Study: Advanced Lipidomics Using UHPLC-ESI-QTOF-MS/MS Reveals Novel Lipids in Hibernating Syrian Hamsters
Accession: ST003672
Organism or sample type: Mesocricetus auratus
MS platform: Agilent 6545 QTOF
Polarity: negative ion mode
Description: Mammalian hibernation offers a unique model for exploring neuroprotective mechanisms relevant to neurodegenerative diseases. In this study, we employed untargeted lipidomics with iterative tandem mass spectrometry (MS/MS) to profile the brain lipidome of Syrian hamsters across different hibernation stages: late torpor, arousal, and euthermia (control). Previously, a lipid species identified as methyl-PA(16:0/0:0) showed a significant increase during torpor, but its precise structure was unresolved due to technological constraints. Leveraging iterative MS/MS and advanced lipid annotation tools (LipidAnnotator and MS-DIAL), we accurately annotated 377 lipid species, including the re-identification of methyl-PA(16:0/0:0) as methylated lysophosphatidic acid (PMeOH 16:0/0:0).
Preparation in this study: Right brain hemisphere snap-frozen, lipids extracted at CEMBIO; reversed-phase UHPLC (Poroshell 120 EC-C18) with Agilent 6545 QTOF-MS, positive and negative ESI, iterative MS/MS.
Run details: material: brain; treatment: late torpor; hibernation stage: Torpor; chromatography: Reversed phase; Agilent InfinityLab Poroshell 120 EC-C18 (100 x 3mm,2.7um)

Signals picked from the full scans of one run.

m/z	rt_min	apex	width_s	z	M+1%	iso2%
577.591	14.11	8.9e2	9	-	-	-
185.081	14.11	1.2e3	6	-	-	-
118.040	14.11	8.7e2	57	-	-	-
906.849	14.12	1.0e3	9	-	-	-
950.875	14.14	1.2e3	8	1	51	-
313.165	14.14	1.1e3	4	-	-	-
266.149	14.16	8.3e2	38	-	-	-
225.993	14.16	8.3e2	28	-	-	-
1004.025	14.18	9.9e2	90	-	-	-
1023.976	14.19	1.4e3	362	-	-	-
221.153	14.20	9.3e2	51	-	-	-
699.477	14.21	1.1e3	149	-	-	-
822.790	14.21	2.7e3	9	1	54	-
482.297	14.22	8.9e2	5	-	-	-
567.000	14.22	8.9e2	21	-	-	-
772.998	14.28	1.0e3	3	-	-	-
734.963	14.28	9.4e2	72	-	-	-
842.962	14.30	8.2e2	22	-	-	-
472.002	14.32	1.4e3	302	-	-	-
965.998	14.33	1.1e3	256	-	-	-
842.958	14.35	8.7e2	8	-	-	-
790.630	14.35	8.1e2	114	-	-	-
920.864	14.36	1.3e3	8	1	60	-
948.894	14.36	9.8e2	10	-	-	-
529.273	14.39	1.3e3	325	-	-	-
964.891	14.39	1.2e3	10	1	77	-
858.947	14.39	9.4e2	312	-	-	-
355.284	14.39	9.1e2	64	-	-	-
591.018	14.41	9.9e2	30	-	-	-
418.325	14.42	9.1e2	49	-	-	-
139.005	14.42	8.6e2	45	-	-	-
286.271	14.42	8.6e2	3	-	-	-
327.182	14.44	1.4e3	274	-	-	-
495.040	14.44	1.0e3	53	-	-	-
446.963	14.46	9.6e2	20	-	-	-
270.250	14.46	1.0e3	53	-	-	-
171.137	14.48	1.4e3	18	-	-	-
839.024	14.48	1.2e3	128	-	-	-
567.001	14.49	9.7e2	15	-	-	-
836.806	14.50	9.5e2	8	1	56	-
341.198	14.51	1.3e3	152	-	-	-
778.607	14.54	9.1e2	5	-	-	-
734.964	14.54	8.2e2	24	-	-	-
676.995	14.55	8.0e2	157	-	-	-
169.086	14.59	8.3e2	34	-	-	-
255.195	14.60	8.1e2	16	-	-	-
183.101	14.61	2.1e3	369	-	-	-
102.931	14.62	2.4e3	314	-	-	-
101.060	14.62	1.0e3	46	-	-	-
446.964	14.64	1.2e3	60	-	-	-
633.017	14.66	3.1e3	332	-	-	-
171.101	14.66	2.0e3	350	-	-	-
978.906	14.66	8.9e2	10	-	-	-
297.242	14.67	2.3e3	425	-	-	-
934.880	14.67	9.7e2	8	-	-	-
523.367	14.71	8.3e2	198	-	-	-
110.974	14.74	8.2e2	25	-	-	-
389.029	14.77	9.0e2	187	-	-	-
326.186	14.78	4.3e3	345	-	-	-
127.075	14.78	8.3e2	209	-	-	-
850.822	14.78	8.0e2	10	-	-	-
181.991	14.83	8.1e2	7	-	-	-
687.022	14.84	1.1e3	335	-	-	-
282.954	14.86	8.2e2	39	-	-	-
715.018	14.94	1.7e3	321	-	-	-
992.923	14.95	9.9e2	10	1	75	-
842.960	14.95	8.2e2	27	-	-	-
948.895	14.96	1.2e3	8	1	72	34
842.960	15.01	9.9e2	54	-	-	-
317.020	15.03	9.7e2	43	-	-	-
337.204	15.04	1.2e3	130	-	-	-
591.019	15.04	8.6e2	31	-	-	-
773.002	15.05	1.3e3	61	-	-	-
509.019	15.06	1.5e3	317	-	-	-
489.189	15.06	1.0e3	232	-	-	-
583.244	15.12	1.0e3	330	-	-	-
373.202	15.12	8.8e2	214	-	-	-
146.965	15.13	2.5e3	297	-	-	-
359.030	15.18	2.8e3	342	-	-	-
313.236	15.21	8.3e2	82	-	-	-
116.972	15.22	4.7e3	342	-	-	-
194.081	15.22	9.0e2	86	-	-	-
663.001	15.22	8.1e2	103	-	-	-
955.970	15.23	1.2e3	311	-	-	-
482.316	15.25	1.2e3	7	-	-	-
253.216	15.26	1.2e3	75	-	-	-
280.977	15.28	1.1e3	293	-	-	-
962.911	15.28	8.3e2	11	1	88	-
121.028	15.29	1.9e3	266	-	-	-
186.112	15.29	9.4e2	137	-	-	-
1006.938	15.29	9.2e2	7	1	59	-
526.964	15.30	8.3e2	4	-	-	-
341.198	15.34	1.2e3	158	-	-	-
591.017	15.34	9.7e2	25	-	-	-
282.953	15.34	8.9e2	44	-	-	-
199.169	15.37	1.3e3	114	-	-	-
482.319	15.41	1.3e3	175	-	-	-
773.006	15.41	1.2e3	5	-	-	-
471.032	15.42	9.4e2	90	-	-	-
237.080	15.44	9.4e2	73	-	-	-
